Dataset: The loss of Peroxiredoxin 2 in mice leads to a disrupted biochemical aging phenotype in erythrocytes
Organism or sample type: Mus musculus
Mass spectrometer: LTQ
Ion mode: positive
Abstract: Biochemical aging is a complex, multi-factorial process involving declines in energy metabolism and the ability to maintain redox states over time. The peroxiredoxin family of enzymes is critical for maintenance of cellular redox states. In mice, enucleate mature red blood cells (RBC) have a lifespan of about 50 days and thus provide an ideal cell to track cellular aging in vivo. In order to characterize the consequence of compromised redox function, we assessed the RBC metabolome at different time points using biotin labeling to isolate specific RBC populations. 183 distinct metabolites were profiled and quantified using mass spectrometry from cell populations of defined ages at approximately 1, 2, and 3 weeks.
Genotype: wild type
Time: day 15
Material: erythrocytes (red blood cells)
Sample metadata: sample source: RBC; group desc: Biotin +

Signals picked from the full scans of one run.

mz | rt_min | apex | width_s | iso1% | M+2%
263.9 | 5.06 | 2.7e5 | 2 | 18 | -
269.2 | 5.06 | 2.1e5 | 2 | 19 | -
232.0 | 5.07 | 4.2e5 | 2 | 17 | -
300.2 | 5.07 | 2.8e5 | 2 | 20 | -
215.1 | 5.07 | 1.7e5 | 2 | - | -
254.1 | 5.08 | 1.8e5 | 2 | - | -
291.3 | 5.08 | 1.6e5 | 2 | - | -
234.0 | 5.08 | 1.4e5 | 3 | - | -
285.9 | 5.08 | 1.4e5 | 2 | - | -
237.2 | 5.08 | 1.2e5 | 2 | 24 | -
217.1 | 5.08 | 1.0e5 | 6 | - | -
302.3 | 5.09 | 5.3e5 | 1 | 22 | -
432.0 | 5.09 | 4.4e6 | 2 | 26 | 5
437.3 | 5.09 | 8.4e5 | 2 | 29 | 6
431.4 | 5.09 | 6.0e5 | 2 | - | -
474.1 | 5.09 | 4.2e5 | 2 | 23 | 10
850.8 | 5.09 | 3.2e5 | 1 | 46 | 22
149.1 | 5.09 | 1.4e5 | 2 | - | -
446.1 | 5.09 | 1.3e5 | 2 | 33 | 21
400.4 | 5.11 | 1.4e6 | 1 | 25 | 6
239.2 | 5.11 | 9.6e4 | 4 | - | -
426.4 | 5.12 | 4.4e5 | 2 | 35 | -
417.2 | 5.12 | 3.8e5 | 2 | - | -
416.1 | 5.12 | 2.4e5 | 2 | - | -
440.3 | 5.12 | 9.5e4 | 2 | - | -
394.5 | 5.13 | 1.7e5 | 6 | - | -
262.0 | 5.14 | 3.8e6 | 2 | 15 | 2
245.1 | 5.14 | 1.5e6 | 1 | - | -
267.2 | 5.14 | 1.0e6 | 2 | 14 | -
510.8 | 5.14 | 2.8e5 | 1 | - | -
684.9 | 5.14 | 1.7e5 | 2 | - | -
216.2 | 5.14 | 9.3e4 | 3 | - | -
810.4 | 5.14 | 9.2e4 | 3 | - | -
362.1 | 5.15 | 1.5e5 | 2 | 34 | -
435.3 | 5.15 | 9.8e4 | 7 | 37 | -
387.2 | 5.15 | 9.4e4 | 2 | - | -
277.9 | 5.16 | 4.9e6 | 2 | 13 | 3
283.2 | 5.16 | 1.8e6 | 2 | 18 | 4
277.2 | 5.16 | 6.5e5 | 2 | - | -
762.3 | 5.16 | 6.3e5 | 2 | 50 | -
428.4 | 5.16 | 4.3e5 | 1 | 33 | 16
537.3 | 5.16 | 1.9e5 | 2 | 20 | -
260.1 | 5.16 | 1.4e5 | 2 | - | -
700.8 | 5.16 | 1.2e5 | 1 | 56 | -
246.0 | 5.17 | 6.4e6 | 2 | 14 | 2
229.1 | 5.17 | 2.3e6 | 2 | 15 | 3
251.2 | 5.17 | 5.3e5 | 2 | 16 | -
542.3 | 5.17 | 1.4e5 | 2 | - | -
794.3 | 5.17 | 1.7e5 | 3 | 52 | 22
359.3 | 5.18 | 6.6e6 | 3 | 20 | 3
336.9 | 5.18 | 1.0e6 | 2 | 13 | -
732.4 | 5.18 | 3.4e5 | 1 | 53 | 13
336.2 | 5.18 | 1.8e5 | 3 | - | -
354.2 | 5.18 | 1.4e7 | 2 | 20 | 2
389.3 | 5.18 | 2.4e5 | 2 | 41 | -
646.5 | 5.19 | 5.5e5 | 2 | - | -
384.2 | 5.19 | 2.3e5 | 2 | - | -
763.7 | 5.19 | 1.8e5 | 3 | - | -
324.3 | 5.20 | 2.9e7 | 2 | 22 | 3
647.1 | 5.20 | 3.4e6 | 2 | 36 | 10
346.3 | 5.20 | 2.4e6 | 2 | 24 | 5
746.3 | 5.20 | 2.1e6 | 2 | 45 | 13
669.3 | 5.20 | 1.6e6 | 2 | 44 | 11
377.4 | 5.20 | 4.5e5 | 2 | 19 | -
322.4 | 5.20 | 2.3e5 | 2 | - | -
340.8 | 5.20 | 2.3e5 | 3 | - | -
779.0 | 5.20 | 2.1e5 | 2 | 41 | -
340.3 | 5.20 | 2.0e5 | 2 | - | -
376.3 | 5.20 | 1.9e5 | 2 | - | -
836.4 | 5.20 | 1.0e5 | 3 | - | -
323.6 | 5.20 | 2.4e6 | 2 | - | -
417.4 | 5.20 | 4.2e5 | 2 | - | -
375.3 | 5.20 | 4.1e5 | 2 | - | -
811.3 | 5.20 | 3.8e5 | 2 | - | -
739.7 | 5.20 | 3.5e5 | 2 | 68 | 17
764.3 | 5.20 | 3.0e5 | 5 | 46 | -
345.4 | 5.20 | 3.0e5 | 2 | - | -
383.0 | 5.20 | 2.4e5 | 2 | - | -
341.2 | 5.20 | 1.8e5 | 2 | - | -
431.3 | 5.20 | 1.7e5 | 2 | - | -
321.4 | 5.20 | 1.3e5 | 2 | - | -
825.8 | 5.20 | 1.1e5 | 2 | - | -
342.2 | 5.20 | 1.0e5 | 3 | - | -
806.3 | 5.20 | 9.3e4 | 5 | 63 | -
411.1 | 5.21 | 1.2e5 | 6 | - | -
276.1 | 5.22 | 1.2e5 | 2 | - | -
760.4 | 5.22 | 2.1e5 | 2 | 55 | -
426.1 | 5.22 | 9.8e4 | 4 | - | -
660.4 | 5.23 | 1.6e5 | 2 | 26 | -
278.1 | 5.23 | 1.1e5 | 2 | - | -
243.2 | 5.24 | 2.2e5 | 2 | - | -
297.3 | 5.24 | 1.7e5 | 2 | 24 | -
367.3 | 5.24 | 1.3e5 | 3 | - | -
358.1 | 5.24 | 1.2e5 | 3 | - | -
260.1 | 5.24 | 4.0e5 | 2 | 22 | -
292.0 | 5.24 | 1.9e5 | 2 | - | -
259.5 | 5.24 | 1.4e5 | 2 | - | -
258.1 | 5.24 | 9.6e4 | 2 | - | -
774.4 | 5.25 | 2.8e5 | 2 | 50 | -
368.3 | 5.26 | 1.2e5 | 3 | - | -
272.1 | 5.26 | 1.2e5 | 2 | - | -
439.2 | 5.26 | 9.5e4 | 2 | - | -
330.0 | 5.27 | 2.7e5 | 3 | - | -
445.4 | 5.27 | 1.5e5 | 6 | - | -
329.8 | 5.28 | 8.9e5 | 2 | 22 | -
335.2 | 5.28 | 2.3e5 | 2 | - | -
371.9 | 5.28 | 2.0e5 | 2 | 18 | -
313.1 | 5.28 | 2.0e5 | 2 | - | -
322.4 | 5.28 | 1.6e5 | 2 | - | -
752.6 | 5.28 | 1.4e5 | 1 | 65 | -
756.8 | 5.28 | 9.1e4 | 2 | - | -
423.1 | 5.28 | 4.5e5 | 4 | 29 | -
482.0 | 5.28 | 1.3e5 | 4 | - | -
856.6 | 5.28 | 9.2e4 | 4 | - | -
863.1 | 5.29 | 2.8e5 | 4 | 52 | 19
338.1 | 5.29 | 1.6e5 | 3 | 28 | -
433.5 | 5.29 | 1.1e5 | 1 | - | -
834.5 | 5.29 | 1.1e5 | 3 | - | -
290.0 | 5.29 | 1.0e5 | 3 | - | -
279.0 | 5.30 | 8.5e5 | 2 | 18 | -
859.0 | 5.30 | 4.3e5 | 4 | - | -
435.3 | 5.30 | 2.7e5 | 6 | - | -
718.9 | 5.30 | 1.8e5 | 2 | 39 | -
301.2 | 5.30 | 1.8e5 | 2 | - | -
434.4 | 5.30 | 1.7e5 | 5 | - | -
858.0 | 5.30 | 1.5e5 | 2 | - | -
864.1 | 5.30 | 1.5e5 | 4 | 35 | 16
376.2 | 5.30 | 1.4e5 | 2 | - | -
857.3 | 5.30 | 1.4e5 | 4 | - | -
440.0 | 5.30 | 1.1e5 | 8 | - | -
861.1 | 5.30 | 1.1e5 | 4 | 79 | -
712.8 | 5.30 | 9.1e4 | 2 | - | -
441.4 | 5.30 | 3.2e5 | 5 | - | -
478.0 | 5.30 | 2.8e5 | 4 | 34 | -
852.6 | 5.30 | 1.7e5 | 2 | 72 | -
835.3 | 5.30 | 1.0e5 | 6 | - | -
419.1 | 5.31 | 1.2e6 | 4 | 26 | 12
274.1 | 5.31 | 7.6e5 | 2 | 22 | -
257.2 | 5.31 | 3.0e5 | 2 | 25 | -
399.2 | 5.31 | 2.5e5 | 2 | - | -
435.8 | 5.31 | 2.4e5 | 5 | - | -
435.0 | 5.31 | 2.4e5 | 3 | - | -
311.3 | 5.31 | 2.1e5 | 2 | 23 | -
853.4 | 5.31 | 2.1e5 | 2 | 69 | -
834.8 | 5.31 | 1.6e5 | 5 | 49 | -
386.2 | 5.31 | 1.3e5 | 3 | - | -
458.1 | 5.31 | 1.1e5 | 2 | - | -
723.1 | 5.31 | 1.0e5 | 2 | - | -
422.4 | 5.31 | 9.5e4 | 5 | - | -
256.4 | 5.31 | 9.4e4 | 2 | - | -
273.4 | 5.32 | 2.3e5 | 2 | - | -
860.1 | 5.32 | 1.9e5 | 4 | - | -
439.3 | 5.32 | 1.2e5 | 2 | - | -
200.3 | 5.32 | 1.6e5 | 2 | - | -
442.4 | 5.32 | 1.3e5 | 5 | - | -
376.1 | 5.34 | 1.7e5 | 2 | - | -
292.1 | 5.34 | 1.4e5 | 2 | - | -
381.3 | 5.34 | 1.2e5 | 3 | - | -
411.9 | 5.34 | 1.0e5 | 7 | - | -
400.2 | 5.35 | 6.7e5 | 2 | - | -
405.3 | 5.35 | 2.6e5 | 2 | 29 | -
383.3 | 5.35 | 9.3e4 | 4 | - | -
401.3 | 5.36 | 3.6e5 | 4 | 30 | 21
290.2 | 5.36 | 1.8e5 | 1 | - | -
410.3 | 5.36 | 9.6e4 | 10 | - | -
396.2 | 5.36 | 1.0e6 | 3 | 25 | -
810.5 | 5.37 | 1.8e5 | 9 | - | -
805.4 | 5.37 | 1.6e5 | 2 | 36 | -
826.4 | 5.37 | 1.4e5 | 2 | 79 | -
380.2 | 5.37 | 1.4e5 | 2 | - | -
304.2 | 5.38 | 2.1e5 | 2 | - | -
550.7 | 5.38 | 1.9e5 | 2 | 36 | -
288.1 | 5.38 | 1.6e5 | 2 | 32 | -
344.2 | 5.38 | 1.3e5 | 3 | - | -
303.4 | 5.38 | 1.1e5 | 2 | - | -
302.1 | 5.38 | 1.0e5 | 2 | - | -
520.2 | 5.38 | 5.9e5 | 2 | 39 | 10
525.4 | 5.38 | 3.3e5 | 2 | - | -
768.4 | 5.38 | 1.1e5 | 9 | - | -
519.5 | 5.38 | 1.0e5 | 2 | - | -
438.1 | 5.38 | 9.9e4 | 3 | - | -
386.2 | 5.38 | 9.5e4 | 3 | - | -
214.3 | 5.40 | 3.4e5 | 2 | 17 | -
130.2 | 5.41 | 1.0e5 | 27 | - | -
472.1 | 5.42 | 7.0e5 | 2 | 31 | 7
380.2 | 5.42 | 3.2e5 | 2 | 34 | -
477.4 | 5.42 | 2.6e5 | 2 | - | -
471.4 | 5.42 | 1.2e5 | 3 | - | -
782.5 | 5.42 | 1.5e5 | 4 | 64 | -
526.2 | 5.43 | 1.6e6 | 1 | 33 | -
548.3 | 5.43 | 3.2e5 | 1 | 28 | -
470.2 | 5.43 | 4.3e5 | 2 | - | -
544.3 | 5.43 | 3.2e5 | 2 | - | -
566.3 | 5.43 | 1.1e5 | 2 | 32 | -
302.1 | 5.43 | 9.5e4 | 2 | - | -
502.2 | 5.44 | 2.2e6 | 2 | 30 | 6
524.3 | 5.44 | 3.6e5 | 2 | - | -
456.1 | 5.44 | 9.9e4 | 3 | - | -
438.4 | 5.44 | 9.8e4 | 2 | - | -
520.3 | 5.45 | 4.7e5 | 2 | 33 | -
542.3 | 5.45 | 1.6e5 | 2 | - | -
478.1 | 5.45 | 2.4e5 | 2 | 33 | -
654.0 | 5.45 | 1.4e5 | 1 | - | -
722.4 | 5.45 | 1.3e5 | 3 | 46 | -
766.5 | 5.45 | 1.0e5 | 2 | 54 | -
486.1 | 5.45 | 9.7e4 | 2 | - | -
414.2 | 5.46 | 1.0e6 | 2 | 24 | -
634.4 | 5.46 | 2.5e5 | 3 | 43 | 14
431.4 | 5.46 | 1.7e5 | 3 | - | -
678.4 | 5.46 | 1.4e5 | 2 | 68 | -
595.5 | 5.46 | 1.1e5 | 2 | 55 | 20
639.5 | 5.46 | 1.0e5 | 2 | 38 | -
458.2 | 5.47 | 6.2e5 | 2 | 24 | -
426.1 | 5.47 | 4.0e5 | 3 | 42 | -
463.4 | 5.47 | 3.5e5 | 2 | 28 | 11
382.2 | 5.47 | 3.2e5 | 1 | 30 | -
528.2 | 5.47 | 2.5e5 | 2 | 36 | -
546.3 | 5.47 | 2.3e5 | 2 | 48 | -
590.3 | 5.47 | 2.3e5 | 3 | 40 | 14
413.5 | 5.47 | 1.9e5 | 4 | - | -
551.4 | 5.47 | 1.5e5 | 2 | 47 | -
501.6 | 5.47 | 1.4e5 | 1 | - | -
813.4 | 5.47 | 1.2e5 | 6 | - | -
507.4 | 5.47 | 1.9e5 | 2 | 49 | -
318.1 | 5.47 | 1.8e5 | 3 | - | -
375.3 | 5.47 | 1.2e5 | 2 | - | -
307.1 | 5.48 | 1.5e6 | 1 | 19 | 4
419.3 | 5.48 | 5.0e5 | 3 | - | -
365.9 | 5.48 | 4.9e5 | 2 | - | -
323.6 | 5.48 | 4.8e5 | 1 | - | -
329.3 | 5.48 | 4.4e5 | 2 | - | -
828.6 | 5.48 | 3.3e5 | 1 | 68 | -
850.5 | 5.48 | 1.2e5 | 1 | 62 | -
370.3 | 5.48 | 1.2e5 | 3 | - | -
470.2 | 5.48 | 6.3e5 | 1 | 37 | -
826.8 | 5.48 | 1.7e5 | 3 | - | -
825.8 | 5.48 | 1.6e5 | 1 | - | -
475.4 | 5.48 | 1.4e5 | 2 | - | -
394.5 | 5.48 | 1.4e5 | 3 | - | -
804.6 | 5.48 | 1.3e5 | 9 | - | -
824.6 | 5.48 | 1.2e5 | 2 | - | -
322.4 | 5.48 | 1.0e5 | 2 | - | -
500.2 | 5.50 | 9.9e4 | 2 | - | -
102.2 | 5.50 | 4.1e5 | 176 | - | -
302.0 | 5.50 | 1.7e5 | 2 | - | -
303.2 | 5.50 | 1.1e5 | 2 | - | -
428.2 | 5.51 | 8.5e5 | 2 | 29 | 7
496.3 | 5.51 | 6.3e5 | 2 | - | -
425.5 | 5.51 | 2.7e5 | 2 | - | -
518.4 | 5.51 | 2.4e5 | 2 | - | -
411.3 | 5.51 | 1.5e5 | 15 | - | -
101.2 | 5.51 | 1.0e5 | 22 | - | -
362.1 | 5.52 | 3.8e5 | 3 | 22 | -
454.1 | 5.52 | 3.5e5 | 2 | 26 | -
420.3 | 5.52 | 2.1e5 | 5 | 39 | -
477.4 | 5.52 | 9.9e4 | 3 | - | -
453.4 | 5.52 | 9.5e4 | 5 | - | -
472.3 | 5.52 | 9.2e4 | 2 | - | -
433.4 | 5.52 | 2.5e5 | 3 | 36 | -
427.5 | 5.52 | 2.1e5 | 3 | - | -
367.3 | 5.52 | 1.2e5 | 4 | - | -
522.3 | 5.54 | 2.1e5 | 2 | 32 | -
361.4 | 5.54 | 1.5e5 | 3 | - | -
345.1 | 5.54 | 1.1e5 | 3 | - | -
530.2 | 5.54 | 1.1e6 | 2 | 26 | 6
480.2 | 5.54 | 8.7e5 | 2 | 28 | 6
544.3 | 5.54 | 5.9e5 | 2 | 33 | -
836.6 | 5.54 | 4.2e5 | 2 | 59 | 26
417.4 | 5.54 | 2.9e5 | 2 | - | -
552.3 | 5.54 | 2.6e5 | 2 | 27 | -
833.6 | 5.54 | 2.3e5 | 2 | 76 | -
812.4 | 5.54 | 2.2e5 | 3 | - | -
806.5 | 5.54 | 2.1e5 | 2 | 64 | -
502.3 | 5.54 | 1.9e5 | 2 | - | -
681.1 | 5.54 | 1.9e5 | 3 | 21 | -
356.2 | 5.54 | 1.8e5 | 4 | 34 | -
332.1 | 5.54 | 1.6e5 | 2 | - | -
418.5 | 5.54 | 1.6e5 | 5 | - | -
794.6 | 5.54 | 1.3e5 | 2 | 45 | -
766.5 | 5.54 | 1.3e5 | 2 | - | -
648.4 | 5.54 | 1.2e5 | 2 | - | -
790.3 | 5.54 | 1.1e5 | 2 | 72 | -
820.7 | 5.54 | 1.1e5 | 2 | 71 | -
814.5 | 5.54 | 1.0e5 | 8 | - | -
337.2 | 5.54 | 9.8e4 | 4 | - | -
518.3 | 5.55 | 1.2e6 | 1 | 29 | 8
464.1 | 5.55 | 6.0e5 | 3 | 36 | 15
756.5 | 5.55 | 5.2e5 | 2 | 45 | 21
469.4 | 5.55 | 3.9e5 | 2 | - | -
816.5 | 5.55 | 3.3e5 | 2 | 58 | 14
680.1 | 5.55 | 2.4e5 | 3 | - | -
663.4 | 5.55 | 2.0e5 | 3 | 42 | -
832.6 | 5.55 | 1.9e5 | 2 | - | -
612.2 | 5.55 | 1.6e5 | 4 | 54 | -
679.5 | 5.55 | 1.6e5 | 2 | - | -
441.4 | 5.55 | 1.5e5 | 2 | - | -
685.5 | 5.55 | 1.5e5 | 2 | 38 | -
810.6 | 5.55 | 1.2e5 | 6 | - | -
496.4 | 5.56 | 7.7e5 | 1 | 29 | 13
340.2 | 5.56 | 1.8e5 | 2 | - | -
810.4 | 5.56 | 1.3e5 | 4 | - | -
391.1 | 5.56 | 1.3e5 | 19 | - | -
638.1 | 5.56 | 1.2e5 | 3 | 51 | 28
243.3 | 5.56 | 1.0e5 | 2 | - | -
336.2 | 5.56 | 1.3e5 | 2 | - | -
722.2 | 5.56 | 1.1e5 | 5 | - | -
328.2 | 5.56 | 9.5e4 | 3 | - | -
454.1 | 5.57 | 2.3e5 | 2 | - | -
484.1 | 5.57 | 1.3e5 | 2 | 46 | -
292.1 | 5.57 | 1.1e5 | 2 | 26 | 16
442.1 | 5.57 | 3.0e6 | 2 | 26 | 5
447.3 | 5.57 | 5.8e5 | 2 | 30 | -
483.9 | 5.57 | 1.6e5 | 2 | 37 | -
425.2 | 5.57 | 1.4e5 | 3 | - | -
346.1 | 5.57 | 1.3e5 | 3 | 32 | -
270.3 | 5.58 | 1.1e5 | 1 | 31 | -
734.5 | 5.61 | 1.8e6 | 6 | 40 | 11
703.4 | 5.62 | 2.3e5 | 4 | 47 | 17
439.2 | 5.63 | 7.2e5 | 2 | 32 | -
456.2 | 5.64 | 7.4e6 | 2 | 27 | 5
461.4 | 5.64 | 1.1e6 | 2 | 32 | 5
898.7 | 5.64 | 1.9e5 | 2 | - | -
498.0 | 5.64 | 1.7e5 | 2 | 29 | -
897.9 | 5.64 | 1.4e5 | 3 | - | -
731.5 | 5.64 | 9.6e4 | 5 | - | -
394.5 | 5.66 | 1.6e5 | 7 | - | -
752.5 | 5.66 | 1.3e5 | 3 | 46 | -
330.0 | 5.67 | 1.4e5 | 2 | 26 | -
417.4 | 5.68 | 1.8e5 | 6 | - | -
781.9 | 5.70 | 2.1e5 | 3 | - | -
470.1 | 5.71 | 2.4e6 | 2 | 29 | 5
475.4 | 5.71 | 4.9e5 | 2 | 30 | 9
453.2 | 5.71 | 1.3e5 | 3 | - | -
810.6 | 5.72 | 1.2e5 | 5 | - | -
754.5 | 5.72 | 1.1e5 | 3 | - | -
815.6 | 5.72 | 1.0e5 | 6 | 66 | -
732.5 | 5.72 | 1.4e5 | 4 | 55 | -
546.3 | 5.73 | 9.4e4 | 2 | - | -
760.5 | 5.74 | 1.5e6 | 4 | 41 | 11
548.1 | 5.74 | 4.1e5 | 2 | 45 | 5
524.5 | 5.74 | 2.1e5 | 2 | 25 | -
790.3 | 5.74 | 4.9e5 | 3 | 46 | 19
812.4 | 5.74 | 1.2e5 | 6 | - | -
794.4 | 5.75 | 1.8e5 | 5 | 56 | 26
411.2 | 5.75 | 1.1e5 | 7 | - | -
439.5 | 5.77 | 1.1e5 | 2 | - | -
440.1 | 5.78 | 3.4e5 | 2 | 30 | 8
839.6 | 5.78 | 1.0e5 | 5 | 82 | -
370.1 | 5.78 | 1.9e5 | 2 | 26 | -
782.5 | 5.80 | 9.4e5 | 9 | 46 | 15
161.0 | 5.80 | 1.1e5 | 15 | - | -
484.2 | 5.80 | 2.1e6 | 3 | 29 | 6
489.4 | 5.80 | 3.4e5 | 2 | 33 | 8
804.5 | 5.81 | 2.4e5 | 5 | 64 | -
740.3 | 5.82 | 3.7e5 | 4 | 46 | 14
370.1 | 5.84 | 3.7e5 | 2 | 24 | 5
102.2 | 5.84 | 3.1e5 | 14 | - | -
809.9 | 5.86 | 3.2e5 | 4 | - | -
810.6 | 5.87 | 9.0e5 | 4 | 58 | 17
832.5 | 5.87 | 7.3e5 | 2 | 52 | 17
419.2 | 5.87 | 1.2e5 | 4 | - | -
830.6 | 5.87 | 1.1e5 | 3 | - | -
454.0 | 5.87 | 9.2e4 | 4 | - | -
768.4 | 5.88 | 2.9e5 | 5 | 41 | 11
808.5 | 5.88 | 2.4e5 | 4 | - | -
809.7 | 5.88 | 2.0e5 | 3 | - | -
181.0 | 5.89 | 1.2e5 | 10 | - | -
797.2 | 5.90 | 2.3e6 | 1 | - | -
450.0 | 5.90 | 8.2e5 | 2 | 28 | 6
413.3 | 5.90 | 5.4e5 | 2 | 27 | 9
407.5 | 5.90 | 3.3e5 | 2 | - | -
795.2 | 5.90 | 1.6e5 | 2 | - | -
801.7 | 5.90 | 1.1e5 | 3 | - | -
391.1 | 5.90 | 2.9e6 | 2 | 23 | 4
803.0 | 5.90 | 8.4e5 | 2 | 55 | 15
797.8 | 5.90 | 7.4e5 | 2 | - | -
798.7 | 5.90 | 6.8e5 | 2 | 42 | 19
498.2 | 5.90 | 2.7e5 | 3 | 42 | 7
406.5 | 5.90 | 1.6e5 | 2 | - | -
449.3 | 5.90 | 1.4e5 | 3 | - | -
802.3 | 5.90 | 1.0e5 | 2 | - | -
388.0 | 5.92 | 1.5e5 | 2 | 31 | -
766.3 | 5.93 | 7.7e5 | 4 | 45 | -
780.5 | 5.96 | 3.4e5 | 4 | 54 | -
758.5 | 5.99 | 2.0e6 | 5 | 43 | 12
453.3 | 5.99 | 2.9e5 | 4 | - | -
789.6 | 5.99 | 1.4e5 | 5 | - | -
828.3 | 5.99 | 1.3e5 | 6 | - | -
716.3 | 5.99 | 1.2e5 | 3 | 73 | -
426.2 | 5.99 | 9.5e4 | 21 | - | -
807.8 | 5.99 | 2.3e6 | 4 | - | -
409.5 | 5.99 | 4.1e5 | 4 | - | -
836.4 | 5.99 | 1.9e5 | 4 | - | -
799.5 | 5.99 | 1.8e5 | 3 | - | -
701.5 | 5.99 | 1.1e5 | 3 | 47 | -
395.1 | 6.00 | 3.6e7 | 3 | 22 | 4
811.0 | 6.00 | 1.1e7 | 3 | 52 | 20
454.0 | 6.00 | 1.3e6 | 5 | 34 | 5
826.6 | 6.00 | 3.0e5 | 4 | - | -
620.5 | 6.00 | 2.6e5 | 3 | 33 | -
